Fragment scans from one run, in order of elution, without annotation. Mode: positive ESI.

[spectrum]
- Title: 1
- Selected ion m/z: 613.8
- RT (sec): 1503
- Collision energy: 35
mass/charge | RA %
355.2 | 17
357.1 | 24
461.4 | 60
568.8 | 47
595.7 | 93
613.8 | 100

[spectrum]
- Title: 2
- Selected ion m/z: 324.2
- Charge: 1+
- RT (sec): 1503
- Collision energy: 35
mass/charge | RA %
268.3 | 26
269.2 | 100

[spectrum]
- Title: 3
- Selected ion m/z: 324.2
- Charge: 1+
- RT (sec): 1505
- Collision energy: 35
mass/charge | RA %
216.5 | 6
268.1 | 24
269.2 | 100

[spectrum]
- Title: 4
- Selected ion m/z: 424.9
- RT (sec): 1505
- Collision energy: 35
mass/charge | RA %
217.2 | 17
232.8 | 37
249.2 | 100
368.2 | 66
369.3 | 66
380.9 | 53
397.5 | 33
410.3 | 70

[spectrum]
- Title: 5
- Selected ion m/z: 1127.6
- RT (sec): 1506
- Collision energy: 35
mass/charge | RA %
432.8 | 60
717.0 | 100
1079.7 | 37

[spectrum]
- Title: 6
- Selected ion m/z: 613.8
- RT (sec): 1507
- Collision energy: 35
mass/charge | RA %
327.0 | 24
439.2 | 50
556.3 | 100
572.8 | 70
591.7 | 33
596.0 | 95

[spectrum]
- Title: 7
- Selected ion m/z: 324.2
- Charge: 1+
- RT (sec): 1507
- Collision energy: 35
mass/charge | RA %
268.3 | 24
269.3 | 100
297.3 | 3
307.1 | 7

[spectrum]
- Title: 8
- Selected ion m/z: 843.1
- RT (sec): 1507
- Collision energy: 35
mass/charge | RA %
602.6 | 100

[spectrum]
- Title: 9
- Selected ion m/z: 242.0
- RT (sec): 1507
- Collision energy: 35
mass/charge | RA %
111.8 | 9
137.0 | 18
201.0 | 100
211.0 | 8
224.1 | 8

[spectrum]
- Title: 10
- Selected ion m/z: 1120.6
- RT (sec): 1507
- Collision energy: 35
mass/charge | RA %
422.3 | 100

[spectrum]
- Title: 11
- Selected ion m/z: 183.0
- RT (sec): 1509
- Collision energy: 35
mass/charge | RA %
141.8 | 100

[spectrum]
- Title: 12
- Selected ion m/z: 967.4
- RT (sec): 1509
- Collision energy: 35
mass/charge | RA %
452.8 | 51
738.6 | 100
967.7 | 58

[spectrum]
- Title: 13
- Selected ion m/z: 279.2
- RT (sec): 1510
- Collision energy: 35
mass/charge | RA %
149.0 | 24
166.9 | 16
179.4 | 4
204.8 | 100
205.4 | 11
219.4 | 5
233.1 | 5
237.9 | 18
261.0 | 7
266.8 | 4

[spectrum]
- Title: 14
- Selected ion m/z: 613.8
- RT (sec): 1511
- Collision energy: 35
mass/charge | RA %
241.6 | 17
442.4 | 14
492.9 | 14
565.2 | 48
572.7 | 100
595.4 | 56
596.1 | 28
607.3 | 91

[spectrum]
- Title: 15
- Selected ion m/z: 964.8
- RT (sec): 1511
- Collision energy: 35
mass/charge | RA %
845.5 | 91
860.6 | 100
946.7 | 69

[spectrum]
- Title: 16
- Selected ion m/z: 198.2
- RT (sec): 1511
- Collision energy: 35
mass/charge | RA %
69.1 | 49
71.0 | 4
80.9 | 45
82.9 | 100
84.4 | 33
92.8 | 9
95.1 | 8
96.0 | 10
97.0 | 71
100.0 | 24
102.1 | 3
106.9 | 37
109.0 | 6
110.0 | 5
111.0 | 34
113.8 | 5
116.2 | 5
121.0 | 65
123.1 | 12
125.0 | 12
128.2 | 39
135.1 | 5
138.3 | 5
139.1 | 4
142.0 | 8
154.2 | 4
156.1 | 39
156.9 | 27
163.1 | 8
170.0 | 10
171.3 | 5
180.3 | 15
181.1 | 4

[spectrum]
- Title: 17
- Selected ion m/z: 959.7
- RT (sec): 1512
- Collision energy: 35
mass/charge | RA %
647.1 | 100

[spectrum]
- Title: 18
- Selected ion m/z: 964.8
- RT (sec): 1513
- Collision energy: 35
mass/charge | RA %
772.8 | 100

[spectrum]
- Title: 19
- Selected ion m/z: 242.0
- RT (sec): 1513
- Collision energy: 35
mass/charge | RA %
82.0 | 17
200.9 | 100

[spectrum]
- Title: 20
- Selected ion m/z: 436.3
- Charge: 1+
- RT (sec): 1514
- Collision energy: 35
mass/charge | RA %
237.7 | 18
297.2 | 12
392.0 | 100

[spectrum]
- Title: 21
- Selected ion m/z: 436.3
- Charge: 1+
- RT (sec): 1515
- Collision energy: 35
mass/charge | RA %
260.8 | 5
355.3 | 9
390.4 | 12
391.1 | 100

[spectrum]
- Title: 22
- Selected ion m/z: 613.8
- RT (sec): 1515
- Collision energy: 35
mass/charge | RA %
185.2 | 50
595.8 | 100

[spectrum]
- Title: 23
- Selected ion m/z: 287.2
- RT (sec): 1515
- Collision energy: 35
mass/charge | RA %
93.2 | 81
147.1 | 53
187.3 | 20
220.8 | 27
225.1 | 72
229.2 | 100
263.8 | 12
268.9 | 15

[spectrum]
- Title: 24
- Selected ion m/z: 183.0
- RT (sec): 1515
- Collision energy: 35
mass/charge | RA %
141.9 | 100

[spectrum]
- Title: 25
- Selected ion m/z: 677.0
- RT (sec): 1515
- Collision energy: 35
mass/charge | RA %
419.6 | 100

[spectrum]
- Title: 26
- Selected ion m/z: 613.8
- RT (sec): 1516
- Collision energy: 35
mass/charge | RA %
567.4 | 100

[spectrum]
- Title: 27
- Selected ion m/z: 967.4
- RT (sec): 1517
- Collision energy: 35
mass/charge | RA %
403.5 | 100

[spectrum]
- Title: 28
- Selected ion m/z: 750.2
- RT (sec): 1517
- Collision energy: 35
mass/charge | RA %
361.0 | 100

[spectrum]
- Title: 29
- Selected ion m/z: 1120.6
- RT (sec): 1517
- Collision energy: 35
mass/charge | RA %
413.5 | 29
790.1 | 46
990.2 | 100

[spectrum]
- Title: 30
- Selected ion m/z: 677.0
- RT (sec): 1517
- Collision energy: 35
mass/charge | RA %
181.9 | 18
588.7 | 21
606.6 | 28
641.1 | 30
649.8 | 100
658.3 | 81

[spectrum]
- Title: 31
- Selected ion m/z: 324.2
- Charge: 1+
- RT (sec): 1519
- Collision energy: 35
mass/charge | RA %
212.1 | 5
268.2 | 100

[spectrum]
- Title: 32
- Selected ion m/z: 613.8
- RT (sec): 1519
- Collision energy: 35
mass/charge | RA %
588.6 | 51
594.8 | 98
604.4 | 100

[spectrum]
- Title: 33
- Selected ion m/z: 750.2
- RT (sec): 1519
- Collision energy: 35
mass/charge | RA %
712.7 | 73
731.3 | 100

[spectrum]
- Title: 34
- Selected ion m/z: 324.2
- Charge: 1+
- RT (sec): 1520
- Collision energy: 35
mass/charge | RA %
268.2 | 100

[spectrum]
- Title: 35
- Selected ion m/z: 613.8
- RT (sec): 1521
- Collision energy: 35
mass/charge | RA %
567.6 | 84
595.0 | 100

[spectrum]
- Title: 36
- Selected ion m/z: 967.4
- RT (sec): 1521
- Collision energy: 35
mass/charge | RA %
926.3 | 100

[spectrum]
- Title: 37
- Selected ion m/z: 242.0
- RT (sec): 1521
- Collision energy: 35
mass/charge | RA %
196.2 | 4
200.9 | 100
214.0 | 5
228.3 | 9

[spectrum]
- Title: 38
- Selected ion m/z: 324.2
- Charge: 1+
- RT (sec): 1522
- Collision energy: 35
mass/charge | RA %
268.1 | 100

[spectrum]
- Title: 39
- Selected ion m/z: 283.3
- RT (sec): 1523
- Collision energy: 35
mass/charge | RA %
89.0 | 3
94.9 | 4
97.1 | 4
98.4 | 5
120.8 | 5
133.0 | 5
149.1 | 5
155.0 | 11
165.0 | 11
167.1 | 5
176.8 | 10
177.4 | 4
181.1 | 6
182.9 | 3
184.8 | 5
191.0 | 6
197.7 | 6
199.2 | 4
201.2 | 3
213.2 | 21
215.1 | 17
225.0 | 3
238.1 | 4
241.3 | 3
242.0 | 10
247.3 | 43
254.9 | 3
265.2 | 100
265.9 | 5
268.2 | 4

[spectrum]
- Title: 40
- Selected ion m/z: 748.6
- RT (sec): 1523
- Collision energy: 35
mass/charge | RA %
227.4 | 23
684.4 | 56
685.4 | 100
702.8 | 32
730.8 | 23

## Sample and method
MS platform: LTQ-FT (Thermo Fisher Scientific)
Sample: a blank or control run
Study: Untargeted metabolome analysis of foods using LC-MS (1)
